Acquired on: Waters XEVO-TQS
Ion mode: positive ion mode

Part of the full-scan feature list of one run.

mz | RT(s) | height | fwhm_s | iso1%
259.892 | 450 | 1.1e8 | 8 | -
260.333 | 450 | 1.1e8 | 8 | -
259.703 | 450 | 1.1e8 | 8 | -
259.766 | 450 | 1.1e8 | 8 | -
260.396 | 450 | 8.7e7 | 8 | -
258.443 | 450 | 6.1e7 | 8 | -
264.430 | 452 | 1.3e8 | 12 | 50
263.484 | 452 | 1.3e8 | 10 | -
264.493 | 452 | 1.3e8 | 10 | 53
264.556 | 452 | 1.0e8 | 10 | -
301.988 | 452 | 8.8e7 | 10 | -
264.619 | 452 | 8.4e7 | 10 | -
302.177 | 452 | 8.4e7 | 8 | -
302.114 | 452 | 8.1e7 | 10 | -
302.051 | 452 | 8.1e7 | 10 | -
301.925 | 452 | 8.0e7 | 10 | -
301.736 | 452 | 8.0e7 | 10 | -
301.799 | 452 | 7.7e7 | 8 | -
301.862 | 452 | 7.5e7 | 8 | 63
301.673 | 452 | 7.3e7 | 8 | -
302.240 | 452 | 7.3e7 | 8 | -
265.249 | 452 | 7.1e7 | 8 | -
301.610 | 452 | 6.9e7 | 8 | -
265.123 | 452 | 6.9e7 | 8 | -
265.060 | 452 | 6.8e7 | 10 | -
265.186 | 452 | 6.7e7 | 8 | -
302.303 | 452 | 6.6e7 | 8 | -
301.547 | 452 | 6.6e7 | 8 | -
265.312 | 452 | 5.7e7 | 10 | -
301.484 | 452 | 5.7e7 | 8 | -
265.375 | 452 | 4.7e7 | 8 | -
409.175 | 456 | 5.3e7 | 14 | -
409.049 | 456 | 5.2e7 | 8 | 34
408.923 | 456 | 5.1e7 | 8 | 56
409.112 | 456 | 4.9e7 | 14 | -
408.986 | 456 | 4.9e7 | 14 | 44
408.797 | 456 | 4.6e7 | 14 | -
409.238 | 456 | 4.6e7 | 14 | -
408.860 | 456 | 4.6e7 | 14 | -
408.734 | 456 | 4.4e7 | 14 | -
458.386 | 460 | 1.3e8 | 461 | -
361.664 | 466 | 1.3e8 | 568 | -
458.449 | 468 | 1.3e8 | 461 | -
458.197 | 468 | 1.3e8 | 461 | -
319.129 | 468 | 5.8e7 | 8 | -
318.940 | 468 | 5.8e7 | 8 | -
319.003 | 468 | 5.7e7 | 8 | -
319.066 | 468 | 5.6e7 | 8 | -
319.192 | 468 | 5.5e7 | 8 | -
319.255 | 468 | 5.3e7 | 8 | -
318.877 | 468 | 5.2e7 | 8 | -
318.751 | 468 | 5.2e7 | 8 | -
318.814 | 468 | 4.9e7 | 8 | -
319.318 | 468 | 4.8e7 | 8 | 34
318.688 | 468 | 4.5e7 | 8 | -
361.664 | 478 | 1.3e8 | 568 | -
304.572 | 492 | 1.3e8 | 588 | -
333.685 | 494 | 1.3e8 | 594 | -
361.664 | 496 | 1.3e8 | 568 | -
304.572 | 500 | 1.3e8 | 588 | -
333.685 | 506 | 1.3e8 | 594 | -
303.690 | 506 | 1.3e8 | 588 | -
304.572 | 518 | 1.3e8 | 588 | -
333.685 | 520 | 1.3e8 | 594 | -
333.685 | 532 | 1.3e8 | 594 | -
304.572 | 542 | 1.3e8 | 588 | -
303.690 | 553 | 1.3e8 | 588 | -
304.572 | 557 | 1.3e8 | 588 | -
304.572 | 567 | 1.3e8 | 588 | -
303.690 | 579 | 1.3e8 | 588 | -
333.685 | 581 | 1.3e8 | 594 | -
361.601 | 599 | 1.3e8 | 626 | -
361.601 | 625 | 1.3e8 | 626 | -
304.509 | 667 | 1.3e8 | 632 | -
361.601 | 781 | 1.3e8 | 76 | 35
361.664 | 783 | 1.3e8 | 66 | 37
333.811 | 783 | 7.8e7 | 68 | -
333.874 | 783 | 6.8e7 | 68 | -
334.189 | 783 | 6.6e7 | 66 | 27
334.126 | 783 | 6.6e7 | 66 | 51
334.378 | 783 | 6.5e7 | 66 | -
334.252 | 783 | 6.4e7 | 68 | -
334.441 | 783 | 6.3e7 | 66 | -
333.937 | 783 | 6.2e7 | 66 | -
334.063 | 783 | 6.1e7 | 66 | -
334.000 | 783 | 5.8e7 | 66 | -
361.979 | 783 | 4.9e7 | 56 | -
334.567 | 783 | 4.8e7 | 66 | -
458.449 | 785 | 1.3e8 | 56 | 64
458.386 | 785 | 1.3e8 | 58 | 68
458.512 | 785 | 1.3e8 | 56 | 65
458.638 | 785 | 1.3e8 | 46 | 65
458.575 | 785 | 1.3e8 | 50 | 65
458.134 | 785 | 1.3e8 | 56 | -
458.071 | 785 | 1.3e8 | 54 | -
457.945 | 785 | 1.3e8 | 48 | -
458.008 | 785 | 1.3e8 | 50 | -
458.260 | 785 | 1.3e8 | 56 | 93
458.197 | 785 | 1.3e8 | 54 | -
457.882 | 785 | 1.3e8 | 46 | -
458.323 | 785 | 1.3e8 | 56 | 74
361.727 | 785 | 1.0e8 | 60 | 48
457.693 | 785 | 7.0e7 | 32 | -
362.420 | 785 | 4.7e7 | 62 | -
362.042 | 785 | 4.6e7 | 56 | -
362.357 | 785 | 4.6e7 | 62 | -
458.701 | 787 | 1.3e8 | 40 | 66
457.819 | 787 | 1.3e8 | 40 | -
457.756 | 787 | 1.3e8 | 32 | -
459.394 | 787 | 9.3e7 | 26 | -
459.457 | 787 | 9.2e7 | 26 | -
459.520 | 787 | 8.7e7 | 26 | -
361.790 | 787 | 7.3e7 | 58 | 67
361.853 | 787 | 5.9e7 | 58 | -
361.916 | 787 | 5.7e7 | 52 | -
362.483 | 787 | 4.4e7 | 60 | -
486.110 | 789 | 1.3e8 | 38 | -
486.173 | 789 | 1.3e8 | 38 | -
486.236 | 789 | 1.3e8 | 40 | 91
486.299 | 789 | 1.3e8 | 40 | 74
486.362 | 789 | 1.3e8 | 40 | 59
486.425 | 789 | 1.3e8 | 40 | 55
486.488 | 789 | 1.3e8 | 40 | 53
485.984 | 789 | 1.3e8 | 34 | -
486.047 | 789 | 1.3e8 | 38 | 52
486.551 | 789 | 1.3e8 | 38 | 52
486.614 | 789 | 1.3e8 | 36 | 53
485.921 | 789 | 1.3e8 | 26 | -
486.677 | 789 | 1.3e8 | 24 | 53
485.858 | 789 | 1.3e8 | 26 | -
485.795 | 789 | 1.1e8 | 26 | -
485.732 | 789 | 7.6e7 | 20 | -
487.496 | 789 | 7.1e7 | 24 | 24
487.559 | 789 | 6.9e7 | 22 | 21
359.584 | 791 | 4.8e7 | 62 | -
361.601 | 793 | 1.3e8 | 76 | -
303.879 | 795 | 1.3e8 | 88 | -
303.816 | 795 | 1.3e8 | 86 | -
333.685 | 795 | 1.3e8 | 74 | -
304.761 | 795 | 5.6e7 | 72 | -
305.265 | 795 | 5.6e7 | 74 | -
305.328 | 795 | 5.3e7 | 80 | -
304.824 | 795 | 5.2e7 | 80 | -
304.950 | 795 | 4.7e7 | 76 | -
304.572 | 797 | 1.3e8 | 78 | 41
333.748 | 797 | 1.0e8 | 68 | -
304.635 | 797 | 8.9e7 | 76 | 60
334.504 | 797 | 5.6e7 | 66 | -
305.013 | 797 | 5.3e7 | 74 | -
304.887 | 797 | 4.9e7 | 78 | -
334.315 | 799 | 6.3e7 | 66 | -
303.627 | 803 | 8.9e7 | 68 | -
305.454 | 803 | 5.3e7 | 74 | -
304.509 | 805 | 1.3e8 | 82 | -
303.753 | 805 | 1.3e8 | 80 | -
303.690 | 805 | 1.3e8 | 78 | -
304.698 | 805 | 7.0e7 | 78 | -
305.391 | 805 | 5.3e7 | 72 | -
305.202 | 805 | 5.2e7 | 80 | -
303.879 | 819 | 1.3e8 | 88 | -
